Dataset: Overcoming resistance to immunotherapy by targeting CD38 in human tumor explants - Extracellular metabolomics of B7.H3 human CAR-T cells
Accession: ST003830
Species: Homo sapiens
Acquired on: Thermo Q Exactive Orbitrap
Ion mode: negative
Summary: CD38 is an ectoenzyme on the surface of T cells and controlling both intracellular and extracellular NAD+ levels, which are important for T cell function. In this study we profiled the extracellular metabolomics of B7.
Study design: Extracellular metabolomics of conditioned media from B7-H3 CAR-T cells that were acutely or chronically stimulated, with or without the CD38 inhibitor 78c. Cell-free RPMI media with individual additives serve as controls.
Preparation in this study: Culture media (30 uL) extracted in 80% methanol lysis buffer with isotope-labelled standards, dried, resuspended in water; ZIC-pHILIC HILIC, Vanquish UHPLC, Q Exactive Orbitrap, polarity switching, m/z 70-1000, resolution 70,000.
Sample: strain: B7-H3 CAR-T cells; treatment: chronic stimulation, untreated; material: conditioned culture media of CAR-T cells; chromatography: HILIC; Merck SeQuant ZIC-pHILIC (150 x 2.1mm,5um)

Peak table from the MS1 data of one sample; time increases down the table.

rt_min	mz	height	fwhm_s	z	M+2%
9.72	278.000	7.7e5	7	-	-
9.72	175.061	7.4e5	9	-	-
9.72	284.098	7.1e5	7	-	-
9.72	153.019	6.6e5	14	-	-
9.72	285.986	6.3e5	7	-	-
9.72	236.987	4.9e5	13	-	-
9.72	159.041	4.0e5	26	-	-
9.72	127.999	4.0e5	23	-	-
9.72	289.067	3.9e5	20	-	-
9.72	144.028	3.7e5	8	-	-
9.72	210.040	2.7e5	13	-	-
9.72	253.041	2.5e5	5	-	-
9.74	323.061	2.5e6	24	1	-
9.74	219.050	2.5e6	10	1	-
9.74	203.019	1.4e6	12	-	-
9.74	108.042	1.1e6	12	-	-
9.74	171.030	9.5e5	13	-	-
9.74	391.088	8.6e5	22	1	-
9.74	343.030	7.0e5	17	-	-
9.74	314.965	4.8e5	17	-	-
9.74	248.041	4.6e5	9	-	-
9.74	185.009	3.8e5	12	-	-
9.74	292.083	3.8e5	10	-	-
9.74	208.009	3.5e5	8	-	-
9.74	204.051	3.5e5	12	-	-
9.74	295.093	3.4e5	12	-	-
9.74	288.052	3.2e5	8	-	-
9.74	148.061	3.2e5	14	-	-
9.74	255.062	3.0e5	22	-	-
9.74	183.029	2.9e5	17	-	-
9.74	278.068	2.8e5	10	-	-
9.74	229.035	2.7e5	53	-	-
9.74	362.109	2.6e5	18	-	-
9.74	167.046	2.6e5	35	-	-
9.74	331.066	2.6e5	39	-	-
9.74	284.989	2.5e5	6	-	-
9.76	246.042	1.7e6	8	-	-
9.76	217.063	1.0e6	7	-	-
9.76	382.100	8.6e5	8	-	-
9.76	273.070	7.7e5	7	-	-
9.76	245.046	4.6e5	8	-	-
9.76	266.998	4.4e5	10	-	-
9.76	427.035	4.4e5	13	-	-
9.76	303.051	3.4e5	7	-	-
9.76	198.040	3.3e5	16	-	-
9.76	364.057	3.3e5	14	-	-
9.76	533.135	3.1e5	12	-	-
9.76	220.028	3.0e5	12	-	-
9.76	234.061	3.0e5	12	-	-
9.76	338.073	2.9e5	15	-	-
9.76	263.040	2.8e5	20	-	-
9.76	104.031	2.6e5	8	-	-
9.76	216.067	2.5e5	6	-	-
9.78	305.051	1.5e6	20	1	-
9.78	304.048	9.8e5	9	-	-
9.78	276.052	8.9e5	8	-	-
9.78	349.077	5.1e5	18	-	-
9.78	200.056	4.4e5	16	-	-
9.78	360.055	3.2e5	13	-	-
9.80	214.048	2.6e6	12	-	-
9.80	372.970	1.4e6	30	1	-
9.80	365.053	1.1e6	14	1	-
9.80	351.104	1.1e6	15	1	-
9.80	321.046	9.8e5	18	-	-
9.80	159.030	9.5e5	21	-	-
9.80	215.019	6.8e5	18	-	-
9.80	377.072	4.7e5	22	1	-
9.80	320.061	4.7e5	22	-	-
9.80	144.006	4.6e5	37	-	-
9.80	249.061	4.4e5	14	-	-
9.80	77.028	4.3e5	13	-	-
9.80	371.974	3.5e5	29	-	-
9.80	405.067	3.1e5	26	-	-
9.80	75.028	2.9e5	12	-	-
9.82	409.098	1.1e6	21	-	-
9.82	205.035	5.1e5	15	-	-
9.82	344.975	4.8e5	13	-	-
9.82	240.062	4.1e5	10	-	-
9.82	320.011	3.4e5	14	-	-
9.82	351.074	3.3e5	15	-	-
9.82	505.012	2.9e5	12	-	-
9.83	319.078	2.4e6	11	-	-
9.83	146.092	5.8e5	10	-	-
9.83	146.037	5.1e5	14	-	-
9.83	262.056	3.8e5	21	-	-
9.83	337.050	3.2e5	10	-	-
9.83	213.016	2.9e5	12	-	-
9.83	249.023	2.4e5	17	-	-
9.85	146.039	2.4e6	7	-	-
9.85	146.053	1.0e6	10	1	39
9.85	331.055	7.4e5	9	1	-
9.85	134.049	5.9e5	7	-	-
9.85	276.072	5.8e5	11	-	-
9.85	146.035	4.9e5	8	-	-
9.85	172.061	4.0e5	14	-	-
9.85	151.056	3.6e5	9	-	-
9.85	182.058	2.5e5	13	-	-
9.87	147.043	1.5e6	11	-	-
9.87	359.044	7.5e5	13	-	-
9.87	231.014	4.6e5	11	-	-
9.87	321.094	4.4e5	9	-	-
9.87	375.018	2.5e5	9	-	-
9.89	337.062	2.5e6	11	1	-
9.89	410.093	8.9e5	13	-	-
9.89	488.161	8.7e5	11	-	-
9.89	246.061	8.1e5	24	-	-
9.89	292.067	7.2e5	17	-	-
9.89	107.066	6.7e5	8	-	-
9.89	187.024	5.5e5	29	-	-
9.89	232.082	4.2e5	10	-	-
9.89	245.077	3.8e5	10	-	-
9.89	186.025	3.6e5	11	-	-
9.89	202.072	3.2e5	15	-	-
9.89	229.082	3.2e5	14	-	-
9.89	244.046	3.1e5	14	-	-
9.89	320.081	2.9e5	15	-	-
9.89	321.141	2.8e5	8	-	-
9.89	450.947	2.7e5	25	-	-
9.91	290.051	1.7e6	11	1	-
9.91	275.040	1.5e6	35	-	-
9.91	162.040	7.0e5	18	-	-
9.91	184.001	6.4e5	13	-	-
9.91	218.066	6.0e5	14	-	-
9.91	250.019	6.0e5	10	-	-
9.91	353.036	5.3e5	13	-	-
9.91	333.046	5.2e5	18	-	-
9.91	228.051	4.9e5	11	-	-
9.91	274.056	4.5e5	17	-	-
9.91	327.997	3.0e5	10	-	-
9.91	181.061	2.6e5	29	-	-
9.93	186.040	2.1e6	9	-	-
9.93	216.051	1.8e6	12	1	-
9.93	327.046	5.5e5	17	-	-
9.93	343.123	5.3e5	8	-	-
9.93	407.178	3.8e5	9	-	-
9.93	247.093	3.4e5	21	-	-
9.93	209.989	3.1e5	10	-	-
9.93	120.012	2.5e5	12	-	-
9.95	133.033	1.5e6	3	-	-
9.95	331.047	3.5e5	26	-	-
9.95	169.014	2.7e5	48	-	-
9.97	301.065	2.7e6	6	1	-
9.97	265.056	8.1e5	15	-	-
9.97	198.954	6.8e5	71	-	-
9.97	267.071	4.2e5	13	-	-
9.97	271.057	3.8e5	10	-	-
9.99	189.040	6.9e5	14	-	-
9.99	270.988	6.1e5	13	-	-
9.99	323.047	5.7e5	6	-	-
9.99	257.125	4.5e5	14	-	-
9.99	243.062	3.6e5	13	-	-
9.99	254.030	3.5e5	21	-	-
9.99	242.961	2.5e5	81	-	-
10.01	132.041	7.1e5	6	-	-
10.01	232.046	3.8e5	32	-	-
10.01	300.048	3.4e5	9	-	-
10.01	182.009	3.0e5	15	-	-
10.03	202.035	2.2e6	12	1	-
10.03	160.061	1.3e6	12	-	-
10.03	220.082	3.6e5	9	-	-
10.03	433.079	3.5e5	24	-	-
10.03	225.051	2.5e5	13	-	-
10.05	114.019	2.1e6	12	-	-
10.05	175.047	1.7e6	9	-	-
10.05	133.027	5.9e5	9	-	-
10.05	201.051	5.6e5	8	-	-
10.05	309.031	5.6e5	8	-	-
10.05	292.059	4.7e5	7	-	-
10.05	442.068	4.5e5	7	-	-
10.05	293.051	3.3e5	44	-	-
10.05	335.061	3.3e5	21	-	-
10.05	236.003	3.2e5	9	-	-
10.05	302.051	3.0e5	47	-	-
10.05	214.035	2.9e5	12	-	-
10.05	459.007	2.8e5	22	-	-
10.06	224.023	6.4e5	9	-	-
10.06	188.056	5.9e5	17	-	-
10.06	199.024	5.0e5	21	-	-
10.06	303.023	4.5e5	8	-	-
10.06	169.986	4.3e5	9	-	-
10.06	330.066	4.1e5	9	-	-
10.06	411.058	3.1e5	15	-	-
10.06	276.035	3.0e5	12	-	-
10.06	156.030	2.5e5	29	-	-
10.08	346.039	3.8e5	12	1	-
10.08	193.061	3.6e5	12	-	-
10.08	474.146	3.4e5	13	-	-
10.08	331.013	2.8e5	9	-	-
10.08	474.095	2.7e5	8	-	-
10.10	171.006	1.6e6	9	1	-
10.10	132.041	6.0e5	6	-	-
10.10	212.020	4.8e5	13	-	-
10.10	283.066	3.5e5	17	-	-
10.10	333.074	3.0e5	9	-	-
10.12	102.019	4.3e5	36	-	-
10.12	164.047	2.8e5	13	-	-
10.12	291.035	2.7e5	44	-	-
10.12	461.073	2.5e5	36	-	-
10.14	336.109	2.7e6	9	-	-
10.14	160.025	2.3e6	37	-	-
